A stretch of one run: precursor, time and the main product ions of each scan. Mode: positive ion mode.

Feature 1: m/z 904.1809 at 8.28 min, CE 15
Mass:
70.065; 84.080; 86.097; 120.081; 129.102; 136.078; 284.793; 848.444; 859.881; 870.245; 873.776; 875.549; 876.558; 877.717; 878.493; 882.275; 882.406; 888.744; 891.794; 892.031; 897.287; 897.495
Relative intensity:
57; 53; 60; 86; 68; 59; 52; 98; 50; 53; 100; 60; 56; 49; 87; 50; 56; 49; 79; 57; 54; 49

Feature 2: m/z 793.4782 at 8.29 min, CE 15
Mass:
70.065; 84.045; 84.080; 86.097; 110.071; 120.080; 129.102; 136.076; 159.092; 706.738; 723.375; 739.469; 743.035; 749.260; 758.619; 773.330; 776.382; 782.422; 783.254; 784.128; 788.669; 790.762
Relative intensity:
42; 40; 80; 86; 50; 76; 97; 59; 37; 41; 34; 37; 50; 44; 48; 73; 45; 46; 34; 100; 39; 48

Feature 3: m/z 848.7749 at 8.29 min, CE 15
Mass:
84.081; 86.097; 110.071; 120.081; 129.102; 136.076; 745.447; 753.873; 767.862; 770.409; 778.395; 784.597; 801.824; 803.198; 812.861; 815.687; 817.637; 819.984; 824.104; 827.422; 844.679; 845.135
Relative intensity:
60; 68; 48; 95; 58; 90; 54; 51; 59; 48; 47; 54; 48; 72; 92; 49; 52; 100; 49; 54; 70; 94

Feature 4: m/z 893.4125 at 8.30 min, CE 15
Mass:
50.945; 55.961; 63.891; 66.923; 72.993; 92.086; 93.910; 110.145; 120.080; 129.103; 137.931; 413.758; 757.943; 796.691; 799.269; 807.363; 819.067; 819.480; 822.152; 852.631; 871.518; 873.211
Relative intensity:
55; 56; 56; 69; 62; 62; 100; 70; 53; 55; 57; 52; 59; 59; 52; 69; 53; 69; 53; 52; 52; 54

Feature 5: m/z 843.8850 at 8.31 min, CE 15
Mass:
84.081; 86.096; 110.071; 120.081; 129.101; 136.076; 620.163; 775.965; 776.556; 780.256; 783.205; 799.864; 808.412; 813.132; 814.637; 816.173; 822.588; 830.603; 835.921; 836.750; 841.410; 842.304
Relative intensity:
51; 90; 68; 61; 49; 67; 45; 66; 50; 50; 53; 58; 46; 84; 100; 69; 62; 55; 59; 50; 78; 53

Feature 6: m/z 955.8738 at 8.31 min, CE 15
Mass:
86.096; 120.081; 136.075; 787.998; 848.486; 865.526; 880.950; 888.398; 889.351; 899.395; 906.962; 915.625; 915.864; 922.222; 927.409; 928.256; 936.271; 939.649; 944.882; 950.292; 950.395; 954.298
Relative intensity:
62; 73; 62; 52; 62; 63; 100; 68; 60; 82; 54; 59; 70; 94; 76; 52; 53; 58; 61; 71; 59; 58

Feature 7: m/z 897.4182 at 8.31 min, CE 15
Mass:
86.097; 120.081; 129.102; 136.076; 623.810; 717.784; 765.667; 789.175; 816.935; 828.766; 836.729; 841.080; 850.481; 854.050; 855.609; 856.918; 863.283; 867.674; 867.831; 879.496; 884.615; 890.372
Relative intensity:
62; 83; 58; 85; 57; 50; 94; 43; 45; 54; 52; 59; 64; 100; 47; 63; 48; 64; 77; 99; 61; 52

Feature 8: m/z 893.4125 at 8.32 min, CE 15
Mass:
70.065; 84.081; 86.096; 120.081; 129.102; 136.076; 280.336; 321.963; 721.279; 764.662; 850.502; 852.523; 854.157; 863.232; 875.930; 879.826; 882.451; 884.739; 887.874; 888.242; 890.428; 890.471
Relative intensity:
74; 83; 60; 85; 100; 89; 89; 62; 62; 61; 74; 77; 77; 64; 71; 93; 99; 64; 61; 71; 62; 78

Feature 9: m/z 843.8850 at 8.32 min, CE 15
Mass:
70.065; 84.080; 86.097; 110.071; 120.081; 129.101; 638.254; 719.766; 722.105; 730.729; 799.100; 805.450; 808.664; 818.659; 819.539; 820.227; 822.277; 824.057; 826.291; 837.737; 837.910; 842.152
Relative intensity:
40; 60; 48; 45; 47; 56; 45; 52; 38; 34; 43; 42; 48; 39; 100; 34; 56; 42; 35; 38; 43; 68

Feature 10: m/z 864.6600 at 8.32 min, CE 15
Mass:
86.096; 120.081; 129.102; 136.075; 718.389; 727.006; 756.133; 780.412; 789.254; 790.964; 824.530; 834.212; 838.269; 843.770; 845.119; 845.245; 846.674; 847.214; 851.703; 858.294; 859.290; 861.794
Relative intensity:
80; 76; 100; 48; 53; 53; 45; 52; 46; 83; 57; 48; 60; 56; 76; 53; 76; 50; 61; 45; 88; 68

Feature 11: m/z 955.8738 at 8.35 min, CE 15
Mass:
86.096; 129.102; 136.075; 782.106; 804.817; 807.615; 824.781; 825.669; 853.434; 866.484; 882.324; 911.029; 913.906; 929.454; 933.796; 934.337; 939.189; 941.163; 941.584; 947.834; 953.529; 954.162
Relative intensity:
39; 51; 49; 55; 41; 45; 42; 54; 40; 43; 100; 53; 44; 60; 72; 51; 88; 48; 64; 44; 63; 41

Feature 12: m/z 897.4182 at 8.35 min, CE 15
Mass:
70.064; 86.096; 120.081; 136.075; 716.761; 734.446; 742.612; 749.891; 792.213; 792.569; 797.215; 806.414; 831.466; 858.591; 863.854; 865.621; 867.715; 876.766; 879.577; 885.382; 888.020; 889.107
Relative intensity:
48; 76; 96; 61; 68; 45; 66; 49; 76; 48; 74; 50; 88; 66; 61; 63; 77; 63; 72; 67; 49; 100

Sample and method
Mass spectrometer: Waters SYNAPT G2-S
